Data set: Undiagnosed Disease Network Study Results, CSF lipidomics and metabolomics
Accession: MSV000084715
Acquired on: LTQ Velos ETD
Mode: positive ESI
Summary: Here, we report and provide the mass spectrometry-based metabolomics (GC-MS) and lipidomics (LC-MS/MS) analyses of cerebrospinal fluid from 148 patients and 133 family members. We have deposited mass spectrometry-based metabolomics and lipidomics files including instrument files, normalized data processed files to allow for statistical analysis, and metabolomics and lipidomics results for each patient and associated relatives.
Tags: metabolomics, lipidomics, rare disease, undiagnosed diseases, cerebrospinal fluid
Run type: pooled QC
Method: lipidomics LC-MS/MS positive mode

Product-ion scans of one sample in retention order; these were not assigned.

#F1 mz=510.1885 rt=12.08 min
m/z (Th)	Relative intensity %
461.1291	100
237.0805	12
239.0863	10
238.1628	4

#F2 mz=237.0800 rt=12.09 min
m/z (Th)	Relative intensity %
219.1314	100
177.1745	25
179.2077	25
104.1366	17
191.2332	9
181.2157	9
123.0481	8
195.1722	7
220.1458	7
201.0668	7

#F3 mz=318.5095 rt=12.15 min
m/z (Th)	Relative intensity %
301.2343	100
157.1037	49
300.3122	40
99.0979	30
111.1513	24
97.1235	22
169.1758	19
243.1440	17
283.2887	16
127.1667	13

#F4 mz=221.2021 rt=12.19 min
m/z (Th)	Relative intensity %
221.2023	100
203.2024	16
175.0984	4
161.1900	4
204.2420	3
179.0964	3
165.1258	2
193.1420	1
123.1171	1
162.1538	1

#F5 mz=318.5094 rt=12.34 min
m/z (Th)	Relative intensity %
301.0748	100
157.0555	79
99.0603	40
300.0607	21
243.1612	21
282.9649	21
191.2035	15
203.1512	13
143.1820	11
122.9169	11

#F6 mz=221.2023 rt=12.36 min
m/z (Th)	Relative intensity %
203.1854	100
179.1640	18
175.1276	18
163.2065	13
193.2453	13
161.1426	13
151.1944	11
204.0397	10
165.1857	10
162.0930	8

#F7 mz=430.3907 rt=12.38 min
m/z (Th)	Relative intensity %
430.3870	100
297.3071	26
174.1533	14
412.3639	6
413.2420	5
298.3280	3
320.9422	2
318.8592	1
395.2810	1
345.0717	1

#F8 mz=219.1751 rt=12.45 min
m/z (Th)	Relative intensity %
163.1926	100
159.0836	86
201.0947	77
177.2114	43
161.1609	38
56.9568	32
173.1143	28
191.1898	27
123.1637	18
135.1498	13

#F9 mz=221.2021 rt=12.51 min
m/z (Th)	Relative intensity %
203.1544	100
175.1578	26
193.1942	18
165.0495	17
109.1186	17
179.1798	12
204.2372	11
125.1363	8
149.0922	6
137.0903	5

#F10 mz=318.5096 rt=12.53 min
m/z (Th)	Relative intensity %
301.1538	100
157.0764	40
300.2981	25
99.0135	22
169.1625	15
283.0792	13
207.1855	10
165.1213	9
243.1567	8
258.9533	8

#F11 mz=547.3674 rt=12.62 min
m/z (Th)	Relative intensity %
210.1863	100
227.2124	33
530.4999	12
133.0867	12
292.2389	9
121.0660	7
128.9537	6
219.2265	5
356.3069	5
419.1496	5

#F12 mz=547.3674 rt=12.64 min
m/z (Th)	Relative intensity %
547.3658	100
530.3315	84
529.3043	40
210.2517	23
487.1779	22
489.3107	21
462.0120	8
538.6146	8
459.2919	7
503.0358	6

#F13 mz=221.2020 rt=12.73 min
m/z (Th)	Relative intensity %
221.2043	100
203.1383	18
179.0885	5
163.2039	3
175.1948	3
161.2097	3
193.1031	2
204.1399	2
133.1062	2
113.1298	2

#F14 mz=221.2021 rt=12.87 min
m/z (Th)	Relative intensity %
221.2057	100
203.1151	17
204.0004	4
163.1877	4
161.1948	3
179.0567	2
162.0977	2
193.1527	1
113.1409	1
177.1339	1

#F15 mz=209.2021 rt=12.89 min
m/z (Th)	Relative intensity %
191.1079	100
167.0675	60
182.2308	52
152.1196	48
149.0189	45
192.2275	19
151.1351	17
153.1849	15
163.1823	14
181.2051	11

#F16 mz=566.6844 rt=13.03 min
m/z (Th)	Relative intensity %
508.5725	100
548.3734	11
549.4810	11
506.2119	8
507.1274	5
481.2933	5
530.8618	4
523.1710	3
510.1173	3
436.2332	2

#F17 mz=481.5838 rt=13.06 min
m/z (Th)	Relative intensity %
181.0940	100
449.5336	95
121.0395	24
463.4259	5
120.0578	4
182.0955	4

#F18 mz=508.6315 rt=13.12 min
m/z (Th)	Relative intensity %
491.4494	100
490.5355	11
438.3759	10
449.2252	6
450.3217	3

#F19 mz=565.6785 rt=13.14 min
m/z (Th)	Relative intensity %
547.3148	100
507.3912	85
548.3362	82
347.2373	61
505.2776	48
346.2687	42
265.0586	42
521.2452	28
477.7177	20
481.2342	18

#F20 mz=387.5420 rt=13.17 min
m/z (Th)	Relative intensity %
331.1318	100
255.1209	35
183.0638	23
195.1008	18
175.0172	10
197.0775	9
123.0422	8
149.8337	7
90.1261	7
300.6924	6

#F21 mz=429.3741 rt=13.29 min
m/z (Th)	Relative intensity %
429.3771	100
411.3766	40
393.3758	22
175.1547	3
271.1786	3
295.2474	3
253.2282	2
313.3591	2
383.3805	2
369.4060	2

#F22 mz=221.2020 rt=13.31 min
m/z (Th)	Relative intensity %
203.2193	100
175.1724	30
161.1326	24
204.1589	22
163.1935	20
179.1874	17
125.0453	15
193.0849	13
162.0127	11
121.1346	10

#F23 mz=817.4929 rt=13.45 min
m/z (Th)	Relative intensity %
283.0146	100
535.5212	31
557.5041	29
575.5334	5
799.5901	3
265.0225	3
547.3658	3

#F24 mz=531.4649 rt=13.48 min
m/z (Th)	Relative intensity %
513.3170	100
473.2466	69
471.1931	56
499.4656	41
514.3729	31
352.4342	21
341.1322	18
427.1386	18
325.1862	17
443.4048	16

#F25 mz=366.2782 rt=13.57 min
m/z (Th)	Relative intensity %
120.9678	100
348.1932	72
349.2400	38
307.2275	23
306.2684	20
229.1519	15
195.0606	10
308.1892	9
265.2415	9
324.4030	8

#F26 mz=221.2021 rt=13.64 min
m/z (Th)	Relative intensity %
203.1849	100
175.1596	20
163.1861	18
179.2004	17
204.1508	13
165.1906	12
161.1978	11
193.1380	11
177.2306	8
109.0934	7

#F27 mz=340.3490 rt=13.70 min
m/z (Th)	Relative intensity %
322.3483	100
304.3326	51
323.3222	34
305.3228	19
255.2724	4
241.2401	4
227.2424	4
269.3021	3
213.2135	3
283.3551	3

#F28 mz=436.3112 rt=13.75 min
m/z (Th)	Relative intensity %
376.2901	100
436.3118	63
394.3008	20
98.9756	5

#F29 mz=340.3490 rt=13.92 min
m/z (Th)	Relative intensity %
323.3347	100
305.3404	43
322.3514	29
280.0915	9
208.9843	7
281.2204	6
193.1630	6
283.2740	6
304.3339	5
323.9975	5

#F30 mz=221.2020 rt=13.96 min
m/z (Th)	Relative intensity %
203.1584	100
175.1501	29
163.0988	18
179.0978	13
123.1576	9
204.1079	9
137.1678	7
193.1813	7
162.0947	6
146.0853	5

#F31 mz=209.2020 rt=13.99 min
m/z (Th)	Relative intensity %
191.0853	100
149.0856	48
182.2189	41
167.1043	28
139.1401	19
151.1677	14
153.1877	11
173.1978	8
163.1223	6
135.0846	5

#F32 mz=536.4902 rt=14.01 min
m/z (Th)	Relative intensity %
379.2861	100
239.1306	40
519.4134	39
518.4893	6
273.1955	5
133.0519	4

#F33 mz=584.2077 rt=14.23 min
m/z (Th)	Relative intensity %
535.1360	100
237.0509	17
534.4791	15
239.0681	10
238.0446	6
373.0722	4
533.2573	2
371.1877	2

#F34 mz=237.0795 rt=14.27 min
m/z (Th)	Relative intensity %
219.1100	100
104.0587	40
177.2070	21
179.1425	18
220.1642	12
218.2342	10
209.1917	9
191.2346	8
123.1439	8
171.1194	7

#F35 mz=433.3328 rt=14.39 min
m/z (Th)	Relative intensity %
275.1016	100
289.1058	99
141.0935	73
127.1169	70
85.1081	44
307.1262	24
293.1638	22
99.0892	20
148.9770	12
415.3268	7

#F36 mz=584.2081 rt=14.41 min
m/z (Th)	Relative intensity %
535.1464	100
237.0683	20
567.3967	14
534.5134	13
239.0210	10
373.0471	6
238.1042	5
566.3895	4
371.2074	4
524.3918	3

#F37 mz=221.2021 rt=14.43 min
m/z (Th)	Relative intensity %
203.2377	100
175.2003	28
161.1711	26
179.2324	25
163.1955	23
193.2059	17
204.1323	11
159.1416	10
123.1361	9
125.1504	8

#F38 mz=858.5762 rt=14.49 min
m/z (Th)	Relative intensity %
798.5382	100
841.6799	81
799.4705	80
773.3454	79
814.2861	73
840.0035	71
826.7155	61
822.5746	59
728.7113	59
774.2321	59

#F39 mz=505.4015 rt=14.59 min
m/z (Th)	Relative intensity %
487.3840	100
497.0420	99
488.4395	55
407.3492	44
445.0917	35
447.2876	26
469.2237	21
445.9111	19
461.1430	19
421.2348	14

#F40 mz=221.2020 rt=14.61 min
m/z (Th)	Relative intensity %
203.0989	100
175.1414	34
163.1332	23
204.1603	21
123.1487	18
193.1253	17
113.0771	10
125.0926	10
111.1388	9
136.1188	5

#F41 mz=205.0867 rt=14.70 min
m/z (Th)	Relative intensity %
149.0573	100
187.1910	62
177.2092	34
159.0468	25
145.0879	20
147.1899	13
109.1500	11
161.1284	8
121.0436	7
188.1180	6

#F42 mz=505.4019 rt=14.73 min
m/z (Th)	Relative intensity %
497.0486	100
487.3341	99
488.2371	95
445.2241	46
447.2457	36
417.1877	29
431.2434	23
446.3435	20
449.1099	19
469.1180	19

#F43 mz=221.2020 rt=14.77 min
m/z (Th)	Relative intensity %
203.1277	100
163.2020	21
161.1240	20
165.0556	15
193.1196	14
175.1507	13
179.1637	11
162.0265	8
204.0773	5
109.1124	5

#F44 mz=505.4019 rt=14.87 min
m/z (Th)	Relative intensity %
497.1929	100
487.4016	82
445.1445	36
488.3553	32
417.2477	20
447.5063	20
469.4703	14
459.2036	13
391.3330	12
353.3469	11

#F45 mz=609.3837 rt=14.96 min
m/z (Th)	Relative intensity %
591.3030	100
549.3707	92
475.3760	74
551.3585	60
419.1602	53
479.2420	38
535.4439	36
553.1876	35
590.6726	30
573.3402	29

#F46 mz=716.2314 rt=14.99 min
m/z (Th)	Relative intensity %
355.0713	100
237.0804	48
341.0192	37
429.0900	30
359.0295	25
281.0525	19
371.1028	16
285.0111	11
223.0644	11
299.0628	11

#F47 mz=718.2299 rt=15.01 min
m/z (Th)	Relative intensity %
355.0719	100
357.0693	94
237.0804	63
356.0720	59
431.0867	39
343.0176	30
341.0191	29
281.0533	25
361.0267	21
239.0756	20

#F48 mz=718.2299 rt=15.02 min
m/z (Th)	Relative intensity %
669.1617	100
683.1337	48
431.0358	26
447.0914	22
668.1757	16
429.1169	16
373.0940	12
430.0541	12
446.2169	11
371.0792	9

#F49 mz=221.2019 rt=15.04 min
m/z (Th)	Relative intensity %
203.1880	100
163.1454	27
204.1718	22
161.1873	18
109.1121	8
179.1533	7
165.1552	7
147.0521	6
149.1873	6
113.0340	4

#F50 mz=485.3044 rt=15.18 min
m/z (Th)	Relative intensity %
467.3803	100
425.1127	69
468.3008	35
427.2010	30
397.1898	26
477.0203	21
441.1838	18
359.2626	18
466.5076	17
329.2782	17

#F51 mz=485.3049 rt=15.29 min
m/z (Th)	Relative intensity %
181.0841	100
353.1947	66
267.1191	58
195.0999	55
164.9212	54
123.0419	50
256.2650	47
237.1123	39
425.1759	37
344.1917	35

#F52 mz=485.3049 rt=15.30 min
m/z (Th)	Relative intensity %
467.4473	100
425.0693	85
427.2509	44
397.2414	42
355.1276	35
476.6565	33
466.7130	31
353.1905	30
411.3688	23
468.2897	22

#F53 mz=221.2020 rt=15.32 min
m/z (Th)	Relative intensity %
203.0965	100
175.1440	27
193.1452	22
161.1405	16
163.1313	15
179.1727	12
123.0680	11
204.1315	9
133.1728	8
165.0564	7

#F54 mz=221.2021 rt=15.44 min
m/z (Th)	Relative intensity %
203.1399	100
175.1293	22
161.1762	20
204.1972	12
193.1848	11
177.1522	11
179.2320	10
151.1706	8
163.0959	7
165.1963	6

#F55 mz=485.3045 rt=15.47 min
m/z (Th)	Relative intensity %
467.4127	100
425.2900	78
468.3432	38
411.2003	37
359.2755	34
466.5460	33
255.1482	28
427.2959	26
353.2563	25
397.3373	24

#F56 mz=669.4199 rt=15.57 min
m/z (Th)	Relative intensity %
555.3046	100
499.2383	62
611.3683	55
283.2649	14
612.3882	11
497.4644	10
527.8096	10
212.0137	9
132.8979	9
443.1736	9

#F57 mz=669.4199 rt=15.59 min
m/z (Th)	Relative intensity %
611.4199	100
651.2409	67
609.2723	53
539.2989	33
652.3188	26
613.4246	25
581.4869	18
584.3144	18
595.3746	16
625.0452	13

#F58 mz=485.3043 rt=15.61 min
m/z (Th)	Relative intensity %
330.1773	100
344.1914	88
181.0845	54
353.1916	50
123.0415	44
343.1903	44
329.1753	43
195.0992	41
295.1562	36
425.1770	33

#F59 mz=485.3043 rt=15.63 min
m/z (Th)	Relative intensity %
485.3033	100
467.1566	25
425.0733	11
468.1906	5
427.1358	4
353.2049	4
397.2333	4
355.1877	4
426.0912	3
476.8862	3

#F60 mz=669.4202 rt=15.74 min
m/z (Th)	Relative intensity %
651.5966	100
611.3859	95
609.3995	64
539.3693	38
613.3853	37
595.4790	28
537.4106	25
612.2712	24
581.4602	24
449.2975	22
